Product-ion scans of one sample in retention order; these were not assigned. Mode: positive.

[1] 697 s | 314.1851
94.0272 <0.513>  103.0480 <1.000>  106.0560 <0.504>  107.0579 <0.513>  109.0675 <0.734>
110.0300 <0.495>  118.0552 <0.416>  120.0513 <0.363>  123.0833 <0.372>  132.0712 <0.805>
154.1266 <0.363>  198.0825 <0.442>  256.0939 <0.407>  257.1257 <0.522>  270.0902 <0.425>
295.1227 <0.460>  297.1087 <0.442>  312.1546 <0.478>

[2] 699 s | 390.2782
105.0644 <0.100>  107.0928 <0.108>  113.0633 <0.158>  130.0892 <0.083>  273.0983 <0.098>
315.1183 <0.093>  336.1496 <0.112>  344.2141 <0.098>  348.2746 <0.077>  360.2349 <0.079>
373.2343 <0.081>  375.1770 <0.112>  375.2946 <0.093>  376.2597 <0.114>  377.2611 <0.315>
378.2786 <0.091>  388.2334 <0.141>  390.2732 <1.000>

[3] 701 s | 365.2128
111.0512 <0.400>  115.0470 <0.560>  122.0815 <0.547>  133.0741 <0.627>  266.0981 <0.400>
273.0654 <0.600>  274.1025 <0.520>  284.0030 <0.400>  291.1144 <0.507>  304.1613 <0.560>
307.1856 <0.467>  310.0917 <0.400>  327.2061 <0.480>  332.1770 <1.000>  348.0868 <0.440>
348.1711 <0.573>  351.1151 <0.400>  363.2288 <0.693>

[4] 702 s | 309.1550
101.0624 <0.063>  105.0684 <0.069>  106.0596 <0.072>  114.0493 <0.059>  115.0586 <0.065>
117.0424 <0.054>  118.0579 <0.062>  120.0313 <0.146>  120.0740 <0.116>  130.0573 <0.065>
136.0701 <0.068>  147.0874 <0.074>  186.1312 <0.059>  264.1519 <0.038>  292.1303 <0.045>
303.3040 <0.059>  307.1516 <0.045>  309.1590 <1.000>

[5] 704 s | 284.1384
91.0491 <0.138>  98.1014 <0.060>  100.0697 <0.070>  103.0332 <0.079>  107.0678 <0.065>
108.0547 <0.052>  129.0571 <0.071>  134.0833 <0.083>  146.0865 <0.047>  151.0731 <0.075>
252.0653 <0.024>  265.1266 <0.039>  266.1345 <0.063>  282.1900 <0.047>  284.1394 <1.000>

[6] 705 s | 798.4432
119.0833 <0.227>  263.1372 <0.227>  281.1992 <0.193>  314.1107 <0.185>  339.3226 <0.176>
355.1918 <0.575>  356.1830 <0.343>  373.2045 <0.442>  374.2191 <0.172>  378.2017 <0.159>
391.1925 <0.232>  396.3235 <0.172>  410.2990 <1.000>  411.3129 <0.318>  413.2305 <0.150>
467.2561 <0.197>  478.1456 <0.189>  560.9167 <0.219>

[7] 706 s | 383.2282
91.0526 <0.111>  107.0709 <0.086>  118.0672 <0.070>  126.0491 <0.113>  136.1112 <0.071>
253.0865 <0.077>  257.1830 <0.077>  279.1881 <0.060>  282.1137 <0.077>  289.1564 <0.088>
294.1252 <0.062>  295.0963 <0.055>  302.1525 <0.094>  339.1963 <0.070>  340.2897 <0.058>
368.0405 <0.071>  377.1123 <0.056>  383.2263 <1.000>

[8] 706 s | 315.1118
92.0452 <0.131>  99.0368 <0.110>  107.0553 <0.151>  171.1060 <0.113>  171.8077 <0.089>
193.1010 <0.100>  252.2189 <0.117>  268.2223 <0.141>  269.0942 <0.285>  272.0938 <0.144>
273.0924 <0.271>  274.0809 <0.148>  283.1678 <0.103>  285.9966 <0.110>  295.1480 <0.158>
299.1433 <0.182>  313.1713 <0.244>  315.1126 <1.000>

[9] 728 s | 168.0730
94.0600 <0.219>  95.0644 <0.052>  96.0420 <0.576>  97.0521 <0.076>  99.0556 <0.032>
104.0461 <0.081>  106.0294 <0.053>  108.0486 <0.031>  112.0302 <0.037>  120.0432 <0.113>
121.0505 <0.101>  122.0564 <1.000>  123.1014 <0.048>  126.0542 <0.986>  127.0550 <0.152>
135.0392 <0.032>  150.0543 <0.595>  151.0610 <0.124>

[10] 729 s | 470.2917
97.1000 <0.134>  135.0706 <0.116>  248.0833 <0.119>  259.1421 <0.235>  285.1589 <0.177>
303.1791 <0.771>  340.0599 <0.134>  340.1873 <0.154>  347.2048 <0.587>  378.1451 <0.212>
391.2342 <0.206>  392.2553 <0.122>  409.2240 <0.169>  435.2604 <1.000>  435.3882 <0.125>
436.1463 <0.125>  436.2570 <0.195>  437.3111 <0.119>

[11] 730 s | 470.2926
97.1012 <0.056>  108.0464 <0.065>  149.1038 <0.067>  259.1436 <0.118>  291.1206 <0.070>
303.1822 <0.141>  304.1886 <0.123>  322.0004 <0.054>  341.1505 <0.080>  347.1985 <0.280>
350.2536 <0.079>  351.2084 <0.097>  356.1117 <0.088>  371.2152 <0.079>  392.2518 <0.057>
435.2586 <1.000>  437.2515 <0.083>  453.2705 <0.147>

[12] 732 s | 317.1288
91.0456 <0.146>  92.0504 <0.092>  95.0553 <0.090>  97.0062 <0.099>  108.0560 <0.077>
128.0536 <0.119>  130.0611 <0.070>  134.0328 <0.077>  136.0728 <0.169>  154.0646 <0.315>
181.0662 <0.072>  262.1116 <0.070>  272.1326 <0.068>  290.1654 <0.086>  301.1641 <0.106>
315.1848 <0.077>  315.3037 <0.088>  317.1265 <1.000>

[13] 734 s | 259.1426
78.0250 <0.082>  91.0646 <0.092>  94.0566 <0.147>  95.0638 <0.080>  98.0559 <0.073>
104.0536 <0.105>  108.0559 <0.096>  110.0339 <0.109>  115.0519 <0.069>  122.0733 <0.436>
123.0295 <0.099>  129.0657 <0.117>  137.0557 <0.210>  138.0615 <0.044>  155.0577 <0.099>
226.2846 <0.143>  241.0940 <0.067>  259.1433 <1.000>

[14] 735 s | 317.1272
91.0511 <0.182>  92.0592 <0.077>  108.1059 <0.083>  117.0445 <0.101>  127.0484 <0.071>
147.0884 <0.079>  154.0665 <0.188>  155.0633 <0.145>  181.0760 <0.131>  267.0955 <0.052>
269.1597 <0.097>  281.1681 <0.107>  284.0849 <0.091>  299.3749 <0.044>  300.1489 <0.081>
301.1630 <0.067>  314.1491 <0.063>  317.1241 <1.000>

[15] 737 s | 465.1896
117.0819 <0.125>  132.0851 <0.153>  263.1092 <0.153>  286.0691 <0.136>  287.1513 <0.150>
294.1080 <0.133>  363.0678 <0.139>  388.1911 <0.130>  392.1507 <0.198>  401.1806 <0.388>
412.1789 <0.156>  422.0601 <0.127>  429.1829 <0.309>  430.1739 <0.133>  437.0324 <0.136>
447.1830 <1.000>  448.1775 <0.244>  465.1937 <0.660>

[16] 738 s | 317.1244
90.8856 <0.233>  90.9779 <0.300>  108.9947 <0.522>  109.0608 <0.589>  110.0958 <0.378>
115.0709 <0.511>  143.0705 <0.367>  154.0635 <1.000>  171.0945 <0.433>  182.0738 <0.445>
226.8933 <0.356>  253.0891 <0.356>  254.0942 <0.389>  258.0999 <0.300>  262.1172 <0.511>
271.1178 <0.400>  273.2097 <0.634>  315.1848 <0.278>

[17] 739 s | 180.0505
91.0476 <0.577>  92.0426 <0.154>  97.0058 <0.131>  103.0472 <0.224>  104.0464 <0.260>
108.0792 <0.208>  109.0073 <1.000>  109.0885 <0.170>  110.0262 <0.234>  111.0186 <0.135>
117.0573 <0.189>  121.0522 <0.141>  130.0493 <0.125>  135.0283 <0.119>  136.0110 <0.567>
138.0135 <0.138>  165.0175 <0.228>  180.0482 <0.455>

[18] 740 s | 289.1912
106.0720 <0.033>  120.0780 <0.032>  131.0646 <0.047>  132.0689 <0.041>  136.0787 <0.049>
145.0726 <0.042>  147.0877 <0.190>  148.1474 <0.018>  160.0514 <0.028>  171.0513 <0.043>
177.1535 <0.027>  261.1072 <0.037>  269.2251 <0.044>  270.8514 <0.018>  289.1870 <1.000>

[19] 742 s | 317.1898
94.0612 <0.045>  105.0766 <0.052>  109.0806 <0.052>  120.0808 <0.047>  128.0378 <0.049>
147.0969 <0.039>  154.0748 <0.065>  187.0987 <0.036>  218.9178 <0.038>  255.0913 <0.050>
256.0649 <0.046>  258.1432 <0.037>  273.1934 <0.053>  298.1051 <0.060>  299.1475 <0.057>
303.2625 <0.042>  315.2134 <0.120>  317.1854 <1.000>

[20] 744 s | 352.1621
90.0367 <0.044>  91.0507 <0.053>  103.0523 <0.036>  116.0412 <0.031>  121.0779 <0.041>
157.0389 <0.042>  159.0918 <0.180>  175.1723 <0.061>  291.1970 <0.046>  294.1011 <0.040>
299.0780 <0.033>  311.0897 <0.045>  320.1485 <0.105>  321.1421 <0.031>  334.1440 <0.029>
336.0364 <0.057>  340.1468 <0.038>  352.1616 <1.000>

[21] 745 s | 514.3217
99.0457 <0.416>  101.0593 <0.212>  102.0493 <0.224>  113.0670 <0.171>  259.1583 <0.367>
290.1442 <0.200>  303.1828 <0.388>  327.1914 <0.196>  347.2099 <0.229>  368.1893 <0.220>
389.2180 <0.192>  391.2256 <0.318>  434.2081 <0.184>  435.2363 <0.257>  467.2466 <0.282>
479.2786 <1.000>  480.2794 <0.273>  512.2059 <0.294>

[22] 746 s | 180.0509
91.0565 <0.470>  96.0781 <0.228>  103.0559 <0.248>  104.0517 <0.409>  108.0212 <0.335>
108.0773 <0.329>  109.0108 <1.000>  110.0274 <0.141>  120.0756 <0.248>  121.0132 <0.289>
122.0633 <0.235>  128.0404 <0.174>  136.0191 <0.275>  137.0020 <0.329>  138.0350 <0.128>
164.0153 <0.604>  166.9981 <0.309>  180.0497 <0.805>

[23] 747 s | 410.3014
98.0936 <0.062>  99.0925 <0.006>  103.0532 <0.006>  107.0790 <0.012>  137.0881 <0.006>
268.0280 <0.006>  272.2233 <0.008>  274.1167 <0.006>  278.2080 <0.007>  364.1746 <0.007>
366.2271 <0.006>  380.2655 <0.018>  382.2971 <0.006>  394.2708 <0.130>  395.2859 <0.135>
396.2819 <0.026>  408.2753 <0.013>  410.3041 <1.000>

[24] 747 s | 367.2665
107.0893 <0.264>  108.0363 <0.318>  109.0754 <0.403>  123.0149 <0.341>  123.0926 <0.388>
135.1195 <0.310>  147.0892 <0.264>  180.0303 <0.310>  253.0896 <0.457>  284.1478 <0.310>
302.0812 <0.256>  304.0329 <0.294>  325.2230 <0.333>  330.1463 <0.271>  337.1871 <0.450>
344.1234 <0.581>  347.1808 <0.380>  365.2206 <1.000>

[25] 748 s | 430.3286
145.0919 <0.111>  149.9998 <0.056>  255.0766 <0.069>  283.1344 <0.057>  296.1332 <0.080>
327.1325 <0.067>  331.7260 <0.075>  338.1195 <0.069>  339.1497 <0.056>  341.1743 <0.079>
346.0836 <0.098>  353.1233 <0.100>  365.3103 <0.084>  388.1766 <0.092>  399.0878 <0.073>
400.0874 <0.077>  412.3128 <0.071>  430.3325 <1.000>

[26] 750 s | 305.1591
97.0102 <0.162>  99.0532 <0.194>  101.0554 <1.000>  104.0435 <0.180>  108.0762 <0.216>
111.0281 <0.176>  112.0198 <0.180>  120.0739 <0.140>  126.1112 <0.216>  187.1685 <0.176>
255.1072 <0.216>  272.8366 <0.230>  277.1115 <0.135>  285.1468 <0.216>  288.0920 <0.135>
289.1820 <0.153>  290.1270 <0.185>  303.1698 <0.171>

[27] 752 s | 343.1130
108.0835 <0.389>  122.0363 <0.505>  125.0659 <0.400>  131.0443 <0.526>  147.0941 <0.453>
270.0420 <0.358>  288.0943 <0.432>  288.1968 <0.368>  295.0578 <0.526>  298.1281 <0.379>
299.1809 <0.442>  304.0797 <0.421>  309.1306 <0.358>  314.1126 <0.453>  315.0940 <0.663>
324.0987 <0.358>  326.1169 <1.000>  341.3267 <0.400>

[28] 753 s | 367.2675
101.0611 <0.493>  105.0849 <0.630>  119.0515 <0.548>  131.0543 <0.493>  137.0685 <0.575>
147.0947 <0.603>  176.0738 <0.699>  259.1266 <1.000>  281.1106 <0.438>  309.0716 <0.739>
319.1172 <0.438>  322.1190 <0.562>  326.1592 <0.493>  337.0408 <0.685>  348.2814 <0.589>
349.2180 <0.562>  350.3975 <0.603>  365.1459 <0.808>

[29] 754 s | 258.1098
91.0497 <0.344>  94.0430 <0.286>  98.0591 <0.336>  104.0439 <0.403>  115.0544 <1.000>
118.0711 <0.420>  129.0595 <0.361>  135.1026 <0.437>  141.0560 <0.269>  143.0696 <0.378>
145.0694 <0.252>  152.0696 <0.260>  154.0684 <0.781>  155.0669 <0.260>  170.0885 <0.336>
196.0755 <0.311>  243.0838 <0.277>  256.1018 <0.277>

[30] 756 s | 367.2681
91.0550 <0.155>  118.0623 <0.143>  136.0555 <0.190>  146.0693 <0.171>  152.0567 <0.174>
255.0925 <0.151>  258.1698 <0.186>  259.1198 <1.000>  268.0768 <0.136>  283.1039 <0.186>
288.0717 <0.136>  309.2263 <0.136>  312.2184 <0.167>  320.1222 <0.194>  321.1346 <0.244>
333.2433 <0.151>  348.0962 <0.140>  365.1190 <0.950>

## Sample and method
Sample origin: Bacteria (unidentified marine isolate)
Mass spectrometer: micrOTOF-Q II
Study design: Marine bacteria isolates were grown in A1 liquid medium and extracted with ethyl acetate for molecular networking. Isolates are annotated with insecticidal and cytotoxic activity and origin.
Extract: ethyl acetate
Insecticidal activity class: C
Material: bacterial culture extract
Method: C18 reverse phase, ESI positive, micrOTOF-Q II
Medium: A1 liquid medium
Dataset: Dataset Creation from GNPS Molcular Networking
